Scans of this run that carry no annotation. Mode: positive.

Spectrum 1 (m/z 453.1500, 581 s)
207.0466 12
248.0858 15
249.0936 27
262.1014 13
290.1323 8
350.1773 26
425.1294 11
430.1341 29
448.1449 100
453.1498 13

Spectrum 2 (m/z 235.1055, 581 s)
111.0532 17
151.0385 46
235.1056 100

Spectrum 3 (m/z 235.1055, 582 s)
111.0531 17
151.0384 47
235.1054 100

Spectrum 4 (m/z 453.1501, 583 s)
234.0703 25
235.0782 45
248.0857 55
249.0942 14
290.1328 15
315.0329 12
327.0353 11
425.1289 33
430.1335 27
448.1452 100

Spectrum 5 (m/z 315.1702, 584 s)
114.9611 3
153.1014 3
154.1081 32
170.0852 56
186.1646 2
187.1111 3
251.0579 2
283.1140 5
315.1699 100

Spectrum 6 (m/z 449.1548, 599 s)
133.0643 61
278.0929 10
361.3056 33
383.0963 16
387.3218 20
403.1219 37
421.1325 100
426.1370 11
431.3111 62
444.1476 14

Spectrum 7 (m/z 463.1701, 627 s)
397.1108 10
417.1377 21
422.1411 10
435.1483 100
440.1537 75
458.1643 75
463.1706 16

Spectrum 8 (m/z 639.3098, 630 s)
337.0231 14
338.0254 14
339.0272 10
393.0855 11
394.0880 20
395.0910 20
526.1810 27
527.1840 57
582.2431 18
583.2463 100

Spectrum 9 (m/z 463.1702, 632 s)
109.1008 5
397.1107 11
417.1377 19
422.1421 8
435.1483 100
440.1537 56
458.1643 51
463.1735 10

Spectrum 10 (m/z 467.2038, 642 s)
198.9642 36
242.9538 29
311.0889 54
355.0786 100
467.2035 99

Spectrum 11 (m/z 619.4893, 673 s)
123.0411 30
153.0517 16
447.3804 68
461.3181 11
505.4217 100
519.4373 70
545.4497 10
559.4648 13
561.4471 10
619.4924 39

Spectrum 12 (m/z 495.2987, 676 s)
92.9584 3
163.1734 3
192.8458 3
269.2982 3
293.3144 4
327.0757 6
383.1397 17
410.1958 3
439.2032 26
495.2938 100

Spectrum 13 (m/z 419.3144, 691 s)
71.0859 40
85.1009 27
139.0751 5
149.0229 100
185.0910 5
228.8979 5
289.7536 5
344.2745 5
419.3129 12

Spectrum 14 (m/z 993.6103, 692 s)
201.1121 4
313.2363 9
401.2138 3
481.2753 19
535.3219 17
681.3808 10
682.3772 4
735.4205 5
881.4675 4
993.6079 100

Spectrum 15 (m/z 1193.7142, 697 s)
201.1126 9
313.2381 17
365.8928 6
401.2172 6
481.2745 9
535.3243 9
681.3748 19
735.4175 11
881.4744 10
1193.7109 100

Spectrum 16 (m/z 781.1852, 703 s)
98.1314 40
197.8373 52
325.3730 40
391.1889 34
460.8531 34
469.0238 47
544.3433 33
563.8754 37
777.6394 49
781.1740 100

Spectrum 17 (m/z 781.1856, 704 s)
62.9707 7
67.0543 7
123.1179 6
232.0235 9
275.0907 7
433.4413 6
528.9756 6
562.3846 6
702.1067 7
781.1840 100

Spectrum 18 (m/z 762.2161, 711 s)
91.0568 38
167.0549 60
169.0516 29
241.0911 28
299.0606 63
300.0609 49
301.0581 100
359.0278 28
360.0275 32
361.0248 65

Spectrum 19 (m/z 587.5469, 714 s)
128.9383 1
157.0825 1
161.0239 1
304.8087 1
367.9199 1
375.3247 2
527.4384 1
529.2758 2
529.4578 13
587.5557 100

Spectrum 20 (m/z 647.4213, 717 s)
385.1777 3
423.1699 4
479.2329 18
529.4521 3
535.2951 53
587.4910 3
591.3578 42
647.4189 100

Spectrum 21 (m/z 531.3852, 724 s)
57.9784 1
118.0449 1
239.2107 1
386.7993 1
420.0218 1
421.9060 1
463.1880 12
481.1934 2
499.4358 1
531.3865 100

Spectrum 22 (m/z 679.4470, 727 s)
260.0293 4
437.1868 5
493.2495 35
495.2626 20
511.2545 6
549.3104 100
551.3220 6
605.3723 41
661.4296 6
679.4532 7

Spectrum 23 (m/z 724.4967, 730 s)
439.2041 14
495.2633 32
511.2586 80
529.2632 4
549.3079 7
551.3264 15
567.3212 100
605.3665 7
623.3835 38
679.4368 7

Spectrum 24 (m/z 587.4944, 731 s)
111.0050 4
180.2153 3
286.3001 3
460.6891 3
473.9368 3
499.4832 56
509.7141 3
525.4992 18
569.4895 52
587.4982 100

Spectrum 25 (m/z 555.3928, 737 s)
263.1965 6
313.1797 34
314.1833 54
315.1768 100
555.3849 19

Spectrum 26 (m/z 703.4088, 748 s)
277.0580 5
360.2388 4
439.1946 4
481.2403 4
483.2257 24
497.2727 4
631.3016 4
645.3642 15
671.3809 100
685.3957 11

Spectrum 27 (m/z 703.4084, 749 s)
123.0405 8
228.9061 7
282.8180 7
483.2243 24
589.5068 13
603.5233 13
629.5274 8
645.3590 17
671.3819 100
685.3878 8

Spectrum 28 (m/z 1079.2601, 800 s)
114.1164 7
151.1701 7
288.0875 7
344.8250 7
496.9178 7
695.0842 7
945.8892 9
963.4120 8
979.4062 11
1079.2594 100

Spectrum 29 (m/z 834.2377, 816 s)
167.0548 64
225.0420 27
239.0942 77
299.0605 100
300.0612 32
301.0578 43
355.0687 82
356.0688 44
357.0667 58
359.0271 47

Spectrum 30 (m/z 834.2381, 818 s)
167.0550 54
239.0942 83
299.0607 100
300.0618 36
301.0581 40
355.0688 78
356.0696 41
357.0667 48
359.0266 37
361.0249 30

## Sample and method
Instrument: LTQ Orbitrap Elite
Study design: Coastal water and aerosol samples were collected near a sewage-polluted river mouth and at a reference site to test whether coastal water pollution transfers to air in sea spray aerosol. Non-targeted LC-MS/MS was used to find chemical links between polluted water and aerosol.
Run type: standard
Material: sea spray aerosol on filter
Title: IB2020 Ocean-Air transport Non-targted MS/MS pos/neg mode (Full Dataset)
